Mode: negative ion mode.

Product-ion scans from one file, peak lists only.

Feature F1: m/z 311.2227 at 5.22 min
293.2122 (186), 311.2231 (999)

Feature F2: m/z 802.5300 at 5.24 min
756.5256 (999)

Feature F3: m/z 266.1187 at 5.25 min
266.1187 (999)

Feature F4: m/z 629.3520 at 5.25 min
61.9881 (999), 566.3558 (39), 629.3530 (304)

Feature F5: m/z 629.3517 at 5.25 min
61.9881 (999), 313.1881 (21), 566.3569 (40), 629.3527 (293)

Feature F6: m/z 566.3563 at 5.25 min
566.3563 (999)

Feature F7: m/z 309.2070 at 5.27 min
309.2071 (999)

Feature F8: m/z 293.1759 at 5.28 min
293.1759 (999)

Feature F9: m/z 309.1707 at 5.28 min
293.1758 (999), 294.1792 (174), 309.1707 (774)

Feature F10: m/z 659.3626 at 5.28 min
61.9882 (999), 552.3408 (168), 596.3674 (154), 659.3632 (405)

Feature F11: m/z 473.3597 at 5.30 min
473.3599 (999)

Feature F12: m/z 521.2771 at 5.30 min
521.2772 (999)

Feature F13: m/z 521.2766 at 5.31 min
415.2350 (113), 521.2780 (999)

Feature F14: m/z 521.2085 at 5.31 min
521.2086 (999)

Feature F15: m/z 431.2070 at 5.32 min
87.0088 (307), 431.2068 (999)

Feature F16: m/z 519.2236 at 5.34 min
473.2191 (999)

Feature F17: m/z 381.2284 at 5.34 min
337.2391 (999), 381.2251 (248)

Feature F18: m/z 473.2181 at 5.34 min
473.2180 (999)

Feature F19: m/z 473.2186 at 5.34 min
427.2133 (999)

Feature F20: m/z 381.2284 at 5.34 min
337.2392 (999)

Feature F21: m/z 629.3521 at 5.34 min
61.9881 (999), 629.3530 (350)

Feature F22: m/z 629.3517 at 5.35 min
629.3519 (999)

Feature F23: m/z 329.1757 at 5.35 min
329.1757 (999)

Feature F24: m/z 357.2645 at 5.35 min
281.2490 (105), 357.2658 (999)

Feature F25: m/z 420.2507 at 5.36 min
374.2456 (999)

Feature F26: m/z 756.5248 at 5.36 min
756.5249 (999)

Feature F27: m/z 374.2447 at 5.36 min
374.2447 (999)

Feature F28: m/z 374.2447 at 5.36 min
374.2451 (999)

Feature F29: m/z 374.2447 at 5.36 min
374.2453 (999)

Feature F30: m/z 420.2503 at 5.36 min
374.2451 (999), 420.2507 (21)

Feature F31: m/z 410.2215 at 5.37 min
410.2214 (999)

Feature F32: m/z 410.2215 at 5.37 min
410.1595 (453), 410.2704 (999)

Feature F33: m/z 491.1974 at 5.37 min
491.1971 (999)

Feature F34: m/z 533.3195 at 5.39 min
61.9881 (119), 130.0873 (154), 470.3240 (999)

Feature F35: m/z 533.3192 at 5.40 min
61.9881 (139), 130.0873 (166), 470.3237 (999)

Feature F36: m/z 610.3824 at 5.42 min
427.2202 (186), 610.3832 (999)

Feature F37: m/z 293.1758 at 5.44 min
293.1758 (999)

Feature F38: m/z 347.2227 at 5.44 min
85.0659 (334), 347.2229 (999)

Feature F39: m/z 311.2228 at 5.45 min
311.2228 (999)

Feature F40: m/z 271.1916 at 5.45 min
271.1916 (999)

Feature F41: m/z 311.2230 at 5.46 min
59.0136 (219), 311.2231 (999)

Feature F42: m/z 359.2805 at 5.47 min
359.2805 (999)

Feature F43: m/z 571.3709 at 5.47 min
527.3451 (331), 571.3717 (999)

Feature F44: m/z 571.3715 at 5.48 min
73.0406 (400), 88.0404 (636), 527.3459 (999), 571.3716 (949)

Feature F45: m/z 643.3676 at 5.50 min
61.9880 (999), 580.3716 (37), 643.3682 (232)

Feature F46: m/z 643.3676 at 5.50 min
61.9881 (999), 580.3723 (68), 643.3673 (313)

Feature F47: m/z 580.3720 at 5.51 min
580.3720 (999)

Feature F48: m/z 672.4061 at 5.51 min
140.0051 (999), 152.9959 (248), 156.0001 (543), 255.2334 (379), 256.2366 (264), 585.3378 (624), 613.3328 (280)

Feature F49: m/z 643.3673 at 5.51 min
61.9881 (999), 580.3714 (41), 643.3677 (292)

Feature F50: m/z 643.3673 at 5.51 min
61.9881 (999), 580.3725 (52), 643.3673 (283)

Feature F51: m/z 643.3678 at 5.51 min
61.9881 (999), 580.3721 (22)

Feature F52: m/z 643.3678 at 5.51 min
61.9881 (999), 580.3720 (25)

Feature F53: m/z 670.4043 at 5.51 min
580.3726 (999), 594.3876 (611)

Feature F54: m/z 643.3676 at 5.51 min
61.9881 (999)

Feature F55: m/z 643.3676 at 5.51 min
61.9881 (999), 580.3718 (21)

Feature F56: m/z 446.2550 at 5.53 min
446.2550 (999)

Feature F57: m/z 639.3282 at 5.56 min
123.0023 (54), 141.0128 (73), 157.0078 (169), 639.3289 (999)

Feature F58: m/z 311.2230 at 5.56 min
293.2127 (139), 311.2232 (999)

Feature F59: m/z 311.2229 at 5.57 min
293.2132 (150), 311.2233 (999)

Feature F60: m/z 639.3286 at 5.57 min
123.0022 (50), 141.0129 (63), 157.0078 (142), 639.3292 (999)

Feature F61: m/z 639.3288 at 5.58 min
639.3286 (999)

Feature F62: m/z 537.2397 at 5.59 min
355.2493 (20), 385.2711 (999), 386.2743 (234), 387.2768 (31), 500.3346 (208), 501.3380 (55), 537.2397 (130)

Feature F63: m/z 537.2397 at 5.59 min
116.0508 (438), 537.2412 (999)

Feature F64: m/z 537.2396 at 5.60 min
116.0507 (444), 537.2414 (999)

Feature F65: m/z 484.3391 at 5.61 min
484.3391 (999)

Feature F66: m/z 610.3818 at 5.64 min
566.3568 (999), 610.3849 (793)

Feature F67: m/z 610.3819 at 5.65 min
610.3819 (999)

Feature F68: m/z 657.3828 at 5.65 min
61.9881 (999), 594.3885 (44), 657.3835 (314)

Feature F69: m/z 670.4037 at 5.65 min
670.4034 (999)

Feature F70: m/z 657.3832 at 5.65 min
61.9881 (999)

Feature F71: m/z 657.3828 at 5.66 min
61.9880 (999), 594.3885 (36), 657.3837 (257)

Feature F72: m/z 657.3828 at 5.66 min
61.9881 (999), 594.3875 (41), 657.3829 (307)

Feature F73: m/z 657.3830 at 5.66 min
61.9881 (999), 594.3879 (21)

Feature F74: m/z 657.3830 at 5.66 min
61.9881 (999)

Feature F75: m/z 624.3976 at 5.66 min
624.3973 (999)

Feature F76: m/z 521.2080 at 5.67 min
116.0507 (29), 521.2083 (999)

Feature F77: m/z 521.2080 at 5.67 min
477.2183 (471), 521.2050 (999)

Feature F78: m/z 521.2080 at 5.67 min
521.2079 (999)

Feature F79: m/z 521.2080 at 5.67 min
477.2191 (285), 521.2059 (999)

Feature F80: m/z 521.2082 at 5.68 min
116.0506 (166), 521.2084 (999)

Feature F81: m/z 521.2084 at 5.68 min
477.2186 (901), 521.2048 (999)

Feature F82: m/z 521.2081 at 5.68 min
477.2187 (451), 521.2027 (999)

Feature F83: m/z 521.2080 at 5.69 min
477.2193 (300), 521.2056 (999)

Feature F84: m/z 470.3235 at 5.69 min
130.0874 (148), 214.1561 (104), 228.1716 (78), 229.1749 (65), 300.1565 (67), 327.2038 (188), 328.2070 (331), 341.2194 (237), 342.2225 (515), 470.3273 (999)

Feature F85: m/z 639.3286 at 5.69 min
638.3314 (135), 639.3286 (999)

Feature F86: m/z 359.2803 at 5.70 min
359.2803 (999)

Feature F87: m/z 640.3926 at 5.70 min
594.3879 (999)

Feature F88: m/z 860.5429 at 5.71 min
860.5431 (999)

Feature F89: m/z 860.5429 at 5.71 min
96.9602 (959), 265.1483 (999)

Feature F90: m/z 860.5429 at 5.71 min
96.9602 (999), 265.1482 (962)

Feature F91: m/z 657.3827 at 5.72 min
61.9880 (999), 594.3888 (31), 657.3836 (269)

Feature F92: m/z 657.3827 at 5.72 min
61.9880 (999), 594.3876 (46), 657.3826 (280)

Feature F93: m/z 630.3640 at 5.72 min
594.3876 (692), 630.3657 (999)

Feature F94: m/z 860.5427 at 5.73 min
265.1479 (734), 266.1514 (94), 594.3876 (752), 595.3907 (263), 630.3646 (279), 631.3677 (93), 632.3619 (93), 640.3932 (999), 641.3962 (353), 860.5432 (357)

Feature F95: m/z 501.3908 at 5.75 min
501.3908 (999)

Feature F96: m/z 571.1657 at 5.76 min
78.9590 (885), 149.0009 (351), 555.1345 (75), 571.1660 (999)

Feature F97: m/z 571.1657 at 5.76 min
78.9590 (848), 149.0011 (334), 571.1668 (999)

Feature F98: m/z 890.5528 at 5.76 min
890.5526 (999)

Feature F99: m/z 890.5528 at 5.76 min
96.9602 (994), 265.1483 (999)

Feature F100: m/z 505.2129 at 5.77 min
421.1194 (123), 505.2132 (999)

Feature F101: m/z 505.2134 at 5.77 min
505.2134 (999)

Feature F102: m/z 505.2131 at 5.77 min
435.1720 (999)

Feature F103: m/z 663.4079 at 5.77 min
663.4079 (999)

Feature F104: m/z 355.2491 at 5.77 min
355.2491 (999)

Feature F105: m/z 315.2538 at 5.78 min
315.2538 (999)

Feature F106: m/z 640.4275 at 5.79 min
309.1937 (25), 320.2344 (26), 327.2036 (95), 338.2450 (21), 341.2195 (46), 410.2408 (27), 428.2511 (24), 469.3398 (56), 594.3876 (999), 640.4302 (334)

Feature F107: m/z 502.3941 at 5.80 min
159.1138 (302), 442.3731 (999), 456.1748 (290), 502.3955 (557)

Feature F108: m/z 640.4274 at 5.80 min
193.1344 (22), 309.1930 (26), 320.2341 (33), 327.2036 (97), 338.2451 (28), 341.2191 (50), 410.2406 (24), 469.3400 (68), 594.3878 (999), 640.4303 (297)

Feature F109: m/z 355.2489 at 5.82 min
355.2491 (999)

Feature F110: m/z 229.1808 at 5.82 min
229.1807 (999)

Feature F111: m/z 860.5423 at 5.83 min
96.9601 (112), 265.1481 (999), 860.5435 (74)

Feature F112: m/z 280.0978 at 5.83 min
280.0979 (999)

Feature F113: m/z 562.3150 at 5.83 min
562.3149 (999)

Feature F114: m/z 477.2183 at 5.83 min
116.0507 (86), 158.0977 (53), 433.1531 (51), 477.2188 (999)

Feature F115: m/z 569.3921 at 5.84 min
569.3922 (999)

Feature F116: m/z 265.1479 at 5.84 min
96.9602 (999), 265.1484 (626)

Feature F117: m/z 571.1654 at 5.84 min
571.1653 (999)

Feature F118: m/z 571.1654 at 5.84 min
78.9589 (55), 571.1663 (999)
